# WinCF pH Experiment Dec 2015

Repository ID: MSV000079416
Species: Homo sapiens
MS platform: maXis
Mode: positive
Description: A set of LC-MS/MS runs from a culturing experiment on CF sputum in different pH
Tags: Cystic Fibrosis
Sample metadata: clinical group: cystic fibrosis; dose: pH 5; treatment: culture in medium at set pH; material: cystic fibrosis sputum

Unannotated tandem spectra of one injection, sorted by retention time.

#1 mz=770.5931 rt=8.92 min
MAIN PEAKS (20-100%): 184.071
OTHER PEAKS (0-20%): 118.087 / 146.981 / 185.072 / 340.293 / 363.179 / 450.372 / 627.517 / 628.538 / 629.569 / 655.295 / 709.513 / 723.498 / 767.515

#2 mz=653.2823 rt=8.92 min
MAIN PEAKS (20-100%): 467.417 / 597.218 / 653.281
OTHER PEAKS (0-20%): 224.877 / 286.309 / 289.171 / 300.101 / 337.274 / 366.144 / 463.319 / 598.221 / 599.501 / 617.513 / 650.388

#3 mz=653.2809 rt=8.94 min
MAIN PEAKS (20-100%): 329.093 / 337.270 / 409.064 / 469.415 / 597.216 / 653.285
OTHER PEAKS (0-20%): 135.065 / 215.188 / 278.223 / 282.276 / 327.172 / 541.155 / 598.220 / 599.220

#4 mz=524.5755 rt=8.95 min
MAIN PEAKS (20-100%): 522.599 / 524.580
OTHER PEAKS (0-20%): 109.102 / 184.075 / 186.164 / 245.067 / 265.269 / 266.281 / 268.296 / 279.205 / 286.313 / 293.134 / 338.243 / 481.357

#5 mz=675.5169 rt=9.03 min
MAIN PEAKS (20-100%): 675.520
OTHER PEAKS (0-20%): 101.024 / 129.140 / 149.030 / 198.127 / 207.893 / 301.146 / 307.189 / 309.269 / 364.222 / 377.257 / 411.390 / 457.343 / 513.407

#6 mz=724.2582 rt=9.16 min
MAIN PEAKS (20-100%): 184.072 / 683.234 / 684.233 / 685.236
OTHER PEAKS (0-20%): 146.987 / 185.071 / 261.270 / 265.273 / 273.294 / 413.265 / 470.393 / 542.482 / 686.229 / 720.593

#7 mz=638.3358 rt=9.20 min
MAIN PEAKS (20-100%): 215.141 / 279.112 / 335.172 / 453.119 / 509.185 / 510.186 / 565.244 / 621.304
OTHER PEAKS (0-20%): 241.190 / 263.230 / 271.206 / 454.135 / 511.196 / 622.311

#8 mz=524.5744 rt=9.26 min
MAIN PEAKS (20-100%): 255.288 / 522.595 / 524.577
OTHER PEAKS (0-20%): 115.040 / 135.118 / 167.102 / 255.246 / 287.305 / 335.342 / 340.366 / 416.125 / 461.301 / 521.405 / 522.408

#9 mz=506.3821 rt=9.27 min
MAIN PEAKS (20-100%): 254.244 / 447.375 / 463.352 / 506.385
OTHER PEAKS (0-20%): 120.966 / 185.077 / 195.100 / 223.201 / 233.113 / 258.278 / 282.313 / 286.309 / 488.373 / 504.469

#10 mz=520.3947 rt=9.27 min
MAIN PEAKS (20-100%): 254.246 / 255.246 / 520.392
OTHER PEAKS (0-20%): 125.131 / 148.109 / 249.076 / 254.067 / 261.150 / 267.149 / 395.304 / 417.248 / 424.382 / 452.395 / 457.391

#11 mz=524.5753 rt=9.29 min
MAIN PEAKS (20-100%): 522.596 / 524.577
OTHER PEAKS (0-20%): 125.099 / 173.136 / 197.082 / 254.245 / 268.301 / 270.253 / 282.309 / 359.129 / 421.263 / 427.212 / 470.294 / 507.290

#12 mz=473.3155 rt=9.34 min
MAIN PEAKS (20-100%): 305.128 / 361.191 / 362.192 / 417.254
OTHER PEAKS (0-20%): 120.079 / 166.083 / 177.166 / 237.125 / 249.068 / 266.261 / 305.199 / 305.758 / 306.129 / 362.289
